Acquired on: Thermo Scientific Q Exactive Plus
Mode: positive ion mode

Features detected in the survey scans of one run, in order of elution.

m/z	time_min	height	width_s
99.0136	12.83	2.3e6	41
159.9691	12.83	1.2e6	15
566.3999	12.83	7.0e5	5
314.3051	12.83	5.4e5	5
804.2123	12.83	5.0e5	3
141.9585	12.84	3.1e6	80
373.2735	12.84	2.1e6	4
115.9640	12.84	1.2e6	59
98.0136	12.84	1.1e6	41
97.9687	12.84	1.1e6	38
165.0909	12.84	6.2e5	4
787.1855	12.84	6.1e5	3
542.3891	12.86	2.5e6	5
522.3734	12.86	9.3e5	5
525.3623	12.86	5.7e5	5
139.9878	12.87	2.9e6	40
355.2630	12.87	1.5e6	4
614.4468	12.87	1.3e6	7
500.3605	12.87	1.1e6	5
109.5215	12.87	1.1e6	39
478.3474	12.87	9.9e5	5
113.0166	12.87	5.6e5	38
454.3007	12.88	3.6e6	4
398.3262	12.88	3.2e6	3
397.3099	12.88	1.1e6	3
111.5218	12.88	8.9e5	61
440.2764	12.88	6.6e5	4
439.3641	12.88	5.0e5	2
415.3204	12.90	2.0e6	3
456.3343	12.90	8.5e5	5
244.2272	12.91	3.7e6	3
526.3579	12.91	1.1e6	5
434.3215	12.91	9.1e5	5
287.8887	12.92	6.0e5	13
468.3316	12.93	2.0e6	3
227.2006	12.93	1.9e6	3
200.9956	12.93	1.3e6	15
256.2999	12.93	8.2e5	9
207.0175	12.93	6.1e5	74
312.2897	12.93	5.5e5	3
205.0171	12.95	1.5e6	33
138.9952	12.95	1.3e6	51
184.9856	12.95	1.2e6	15
328.9152	12.95	6.1e5	13
385.3422	12.96	4.7e6	3
193.1749	12.96	2.0e6	3
424.3416	12.97	4.2e6	2
440.2766	12.97	2.8e6	4
316.3210	12.97	2.6e6	6
346.3316	12.97	5.4e5	5
529.3635	12.97	5.2e5	4
626.1859	12.99	3.9e6	3
330.3366	12.99	3.2e6	4
609.1592	12.99	2.9e6	2
688.4834	12.99	1.1e6	8
485.3367	12.99	8.2e5	5
718.5299	12.99	5.7e5	6
507.3504	12.99	5.5e5	6
616.4053	13.00	4.2e6	3
767.5814	13.00	4.1e6	2
807.5737	13.00	3.7e6	2
87.2853	13.00	3.6e6	2
1178.8879	13.00	3.5e6	2
247.1293	13.00	2.7e6	4
749.5709	13.00	2.4e6	2
398.3049	13.00	2.3e6	3
607.4001	13.00	2.2e6	3
91.0541	13.00	1.8e6	3
321.2576	13.00	1.7e6	3
243.2107	13.00	1.6e6	3
189.1636	13.00	1.5e6	3
657.4780	13.00	1.4e6	5
119.0853	13.00	1.4e6	2
215.1794	13.00	1.4e6	3
839.5110	13.00	1.4e6	3
105.0697	13.00	1.4e6	3
447.2185	13.00	1.3e6	5
97.4244	13.00	1.2e6	3
135.1166	13.00	1.1e6	3
175.1480	13.00	1.1e6	4
229.1951	13.00	1.1e6	2
181.1222	13.00	9.9e5	3
89.3183	13.00	9.4e5	3
275.2004	13.00	9.2e5	3
107.0853	13.00	8.9e5	4
382.0875	13.00	8.7e5	2
161.1322	13.00	8.5e5	3
133.1010	13.00	8.2e5	2
600.3949	13.00	7.7e5	5
617.9081	13.00	7.6e5	2
109.1012	13.00	7.5e5	4
147.1165	13.00	7.3e5	2
121.1009	13.00	7.3e5	4
201.1635	13.00	7.1e5	2
118.0650	13.00	7.0e5	4
415.2820	13.00	6.8e5	3
203.1794	13.00	6.7e5	3
93.0698	13.00	6.5e5	2
81.0702	13.00	5.9e5	2
257.2261	13.00	5.6e5	2
450.3575	13.00	5.2e5	5
221.1536	13.00	5.0e5	5
118.0861	13.01	1.6e6	99
835.0840	13.01	1.6e6	2
466.3523	13.01	1.5e6	3
569.3889	13.01	1.1e6	5
540.3716	13.01	1.0e6	6
614.4106	13.01	8.4e5	4
615.4102	13.01	5.4e5	3
721.4535	13.01	5.0e5	5
383.3307	13.03	4.7e6	3
459.3444	13.03	1.9e6	3
416.3550	13.03	1.6e6	3
437.3621	13.03	9.0e5	2
454.3890	13.03	6.6e5	2
679.4599	13.03	5.9e5	6
286.3104	13.04	1.3e6	5
526.3214	13.04	9.8e5	4
120.0254	13.04	6.8e5	67
591.3711	13.04	6.6e5	6
462.3422	13.05	1.4e6	2
617.4343	13.05	5.8e5	4
314.3052	13.07	2.9e6	4
498.3268	13.07	2.4e6	5
411.3580	13.08	2.4e6	3
340.2846	13.08	1.4e6	3
356.3522	13.08	1.1e6	3
573.4080	13.08	8.5e5	5
595.4210	13.08	6.7e5	5
322.2739	13.08	6.5e5	2
299.2582	13.08	5.7e5	2
362.2664	13.08	5.5e5	5
478.2924	13.09	1.2e6	5
322.2589	13.09	8.8e5	2
498.3631	13.09	7.4e5	2
199.1691	13.09	6.1e5	4
305.2322	13.09	5.5e5	2
327.2143	13.09	5.1e5	2
410.3110	13.10	1.6e6	3
366.2849	13.10	1.4e6	3
454.3370	13.10	1.1e6	2
551.3943	13.10	7.9e5	5
529.3813	13.12	1.0e6	5
437.3621	13.12	7.0e5	3
284.2948	13.12	5.2e5	5
200.9956	13.13	1.2e6	44
507.3683	13.13	1.1e6	5
354.2850	13.14	4.5e6	5
485.3553	13.14	1.2e6	5
600.4314	13.16	2.3e6	5
672.4888	13.16	1.1e6	7
463.3422	13.16	1.1e6	6
256.6246	13.16	9.1e5	5
399.3581	13.16	8.1e5	3
394.2775	13.16	7.7e5	3
512.3424	13.17	3.1e6	5
144.9821	13.18	4.2e6	54
441.3291	13.18	6.2e5	5
325.2372	13.18	5.8e5	3
365.3203	13.20	1.1e6	4
584.4000	13.20	9.9e5	6
537.2867	13.20	7.6e5	4
426.3575	13.21	4.8e6	3
311.1676	13.21	1.2e6	3
466.3523	13.21	8.5e5	3
558.3844	13.21	6.3e5	4
468.3682	13.22	4.8e6	4
415.3206	13.22	3.3e6	4
110.5217	13.22	1.9e6	7
397.3101	13.22	8.7e5	4
746.5253	13.22	5.9e5	10
536.3711	13.22	5.9e5	5
514.3583	13.24	5.3e5	5
492.3451	13.25	6.0e5	5
291.1954	13.26	1.4e6	3
276.1595	13.26	1.3e6	3
584.3629	13.27	6.8e5	5
556.4041	13.29	8.0e5	5
598.4158	13.29	5.1e5	4
644.4576	13.30	4.0e6	7
732.5462	13.30	2.9e6	7
327.0780	13.30	1.2e6	2
275.1230	13.30	6.6e5	3
715.5197	13.30	5.9e5	7
556.3691	13.31	1.9e6	6
512.3789	13.31	1.4e6	5
237.2214	13.31	1.2e6	2
368.1882	13.31	9.7e5	2
196.1516	13.31	8.6e5	3
624.4423	13.31	6.1e5	5
334.2741	13.33	6.7e5	3
448.3055	13.33	5.9e5	2
496.3394	13.34	4.6e6	3
468.3529	13.34	2.4e6	4
110.5217	13.34	1.8e6	21
438.3574	13.34	8.3e5	3
410.3111	13.34	8.0e5	2
322.2587	13.34	7.3e5	2
602.4291	13.34	6.2e5	6
385.3099	13.34	5.9e5	3
454.3372	13.34	5.2e5	2
424.3265	13.35	3.4e6	3
643.1416	13.35	3.0e6	3
621.1595	13.35	2.5e6	2
279.2318	13.35	1.2e6	3
379.0697	13.35	7.9e5	2
366.2849	13.35	7.5e5	3
580.4160	13.35	7.5e5	6
429.2821	13.35	6.6e5	2
498.2824	13.35	5.2e5	3
365.3202	13.37	4.1e6	4
380.3004	13.37	2.9e6	3
558.4027	13.37	8.2e5	6
363.2738	13.37	8.1e5	3
385.2559	13.37	7.3e5	3
336.2743	13.37	7.3e5	4
687.1677	13.37	5.6e5	2
358.3679	13.38	1.4e6	6
536.3893	13.38	8.8e5	6
297.2425	13.39	6.2e5	4
431.3116	13.41	3.5e6	3
514.3763	13.41	1.0e6	6
471.3397	13.41	7.2e5	3
413.3738	13.41	6.0e5	2
570.3847	13.42	2.5e6	5
449.3269	13.42	1.6e6	6
492.3632	13.42	1.1e6	6
658.4733	13.43	1.5e6	6
311.1641	13.43	9.2e5	3
599.1157	13.45	2.5e6	2
427.3140	13.45	2.0e6	3
577.1337	13.45	1.5e6	2
470.3502	13.45	1.0e6	6
642.4419	13.45	8.4e5	5
336.5435	13.46	2.3e6	3
357.0568	13.46	2.2e6	3
792.5671	13.46	1.4e6	2
405.3008	13.46	1.0e6	3
378.5703	13.46	8.8e5	3
730.5305	13.46	8.7e5	7
396.7875	13.46	5.7e5	2
565.3921	13.46	5.6e5	5
284.3312	13.46	5.0e5	15
450.2040	13.47	3.6e6	3
433.1775	13.47	2.3e6	3
146.9803	13.47	1.7e6	142
235.1694	13.47	1.7e6	3
448.3372	13.47	7.3e5	6
543.3773	13.47	5.7e5	4
322.2587	13.49	4.2e6	3
748.5406	13.49	3.2e6	3
428.3732	13.49	2.4e6	3
327.2141	13.49	2.3e6	3
249.1849	13.49	1.8e6	3
454.3524	13.49	1.4e6	2
401.3047	13.49	1.0e6	5
305.2322	13.49	9.4e5	3
630.4420	13.49	7.8e5	4
113.9636	13.50	4.5e6	22
144.9821	13.50	3.9e6	87
371.2402	13.50	2.6e6	4
586.4157	13.50	1.2e6	4
349.2583	13.50	9.6e5	3
414.2273	13.50	7.1e5	5
521.3654	13.50	6.7e5	5
498.3632	13.51	3.6e6	3
542.3893	13.51	2.3e6	4
415.2663	13.51	1.6e6	4
401.3413	13.51	1.5e6	5
312.2532	13.51	1.4e6	5
665.4441	13.51	8.1e5	3
459.2928	13.51	7.2e5	4
614.4469	13.51	7.0e5	3
643.4627	13.51	7.0e5	2
804.5669	13.51	6.5e5	8
642.4057	13.51	6.4e5	4
499.3521	13.51	5.4e5	6
621.4180	13.54	1.5e6	3
599.4362	13.54	1.4e6	3
570.4211	13.54	9.6e5	4
477.3399	13.54	6.2e5	5
555.4103	13.55	2.8e6	3
577.3919	13.55	2.7e6	3
500.3603	13.55	1.3e6	3
675.4766	13.55	5.4e5	6
614.4106	13.56	2.6e6	5
281.2474	13.58	4.9e6	4
478.3478	13.58	2.9e6	4
263.2370	13.58	2.0e6	3
526.3945	13.58	1.5e6	5
353.1773	13.58	9.2e5	2
653.4638	13.58	7.6e5	5
456.3345	13.59	4.4e6	4
151.0964	13.59	3.9e6	4
468.3887	13.59	1.7e6	3
89.0584	13.59	1.3e6	4
85.1001	13.59	1.2e6	4
447.8218	13.59	1.1e6	2
631.4504	13.59	1.0e6	5
269.2086	13.59	9.1e5	3
247.2266	13.59	8.8e5	3
387.2844	13.59	7.4e5	7
283.1749	13.59	6.3e5	2
707.4539	13.59	6.3e5	5
795.5430	13.59	5.8e5	5
894.6332	13.59	5.0e5	2
685.4726	13.59	5.0e5	6
790.5877	13.60	4.3e6	5
424.3626	13.60	2.4e6	3
482.3690	13.60	2.1e6	3
195.1225	13.60	1.7e6	3
89.0600	13.60	1.6e6	4
85.1015	13.60	1.3e6	3
239.1489	13.60	1.3e6	3
609.4367	13.60	1.2e6	5
295.2267	13.60	1.1e6	5
417.2612	13.60	9.3e5	2
217.1160	13.60	7.5e5	2
133.0860	13.60	7.1e5	3
773.5607	13.60	5.3e5	6
269.2475	13.62	2.6e6	2
438.3420	13.62	2.1e6	3
425.8082	13.62	1.5e6	3
344.2557	13.62	1.2e6	2
272.2584	13.62	1.2e6	3
436.7997	13.62	9.2e5	2
501.3546	13.62	6.9e5	4
443.2984	13.62	5.7e5	4
443.3516	13.62	5.3e5	5
532.3838	13.63	1.0e6	2
587.4237	13.63	9.3e5	6
412.3085	13.64	4.1e6	3
806.5828	13.64	3.7e6	3
488.3579	13.64	2.1e6	3
403.7952	13.64	1.4e6	3
414.7863	13.64	1.1e6	3
394.3165	13.64	8.3e5	4
353.2685	13.64	5.9e5	3
395.2822	13.64	5.8e5	2
444.3318	13.66	4.6e6	3
405.2611	13.66	2.6e6	3
383.2791	13.66	1.4e6	3
227.1279	13.66	1.3e6	3
565.4107	13.66	1.0e6	7
449.2872	13.66	6.6e5	3
767.5126	13.66	6.5e5	3
121.0647	13.66	5.0e5	3
543.3976	13.67	1.1e6	6
110.5217	13.67	1.0e6	14
835.1841	13.67	8.0e5	3
219.1745	13.67	7.0e5	3
830.2287	13.67	6.7e5	3
381.7824	13.67	6.6e5	3
373.2695	13.67	5.9e5	3
99.0136	13.67	5.4e5	9
628.4265	13.68	1.8e6	5
521.3843	13.70	1.2e6	6
723.4867	13.70	8.6e5	3
270.2430	13.70	7.5e5	4
644.4580	13.70	6.4e5	4
600.4318	13.71	9.1e5	5
700.4840	13.71	7.0e5	6
679.4603	13.72	2.2e6	3
657.4785	13.72	1.6e6	3
556.4056	13.72	1.3e6	5
717.5185	13.72	5.7e5	8
499.3722	13.74	1.4e6	6
788.5721	13.74	8.1e5	7
572.4006	13.74	6.8e5	5
635.4337	13.75	3.6e6	3
613.4520	13.75	2.9e6	3
477.3582	13.75	1.2e6	7
500.3600	13.75	1.1e6	3
550.3868	13.75	6.5e5	6
279.1591	13.77	3.2e6	3
149.0233	13.77	2.3e6	3
478.3475	13.77	1.8e6	3
716.5151	13.77	1.4e6	9
540.5344	13.77	1.0e6	35
269.2475	13.77	9.0e5	3
301.1410	13.77	8.8e5	3
528.3738	13.77	7.0e5	5
862.6084	13.77	5.1e5	10
456.3347	13.79	3.6e6	3
214.2165	13.79	3.5e6	4
506.3608	13.79	6.7e5	6
672.4878	13.80	1.9e6	4
791.1576	13.80	1.9e6	3
570.4570	13.80	8.2e5	3
434.3216	13.81	4.1e6	3
672.4521	13.81	2.0e6	5
97.4241	13.81	8.2e5	10
850.6068	13.81	8.2e5	3
806.5825	13.83	2.9e6	5
314.2874	13.83	2.7e6	12
526.4309	13.83	2.3e6	3
336.2741	13.83	2.2e6	3
341.2297	13.83	2.1e6	3
319.2478	13.83	9.2e5	3
297.2424	13.83	8.5e5	5
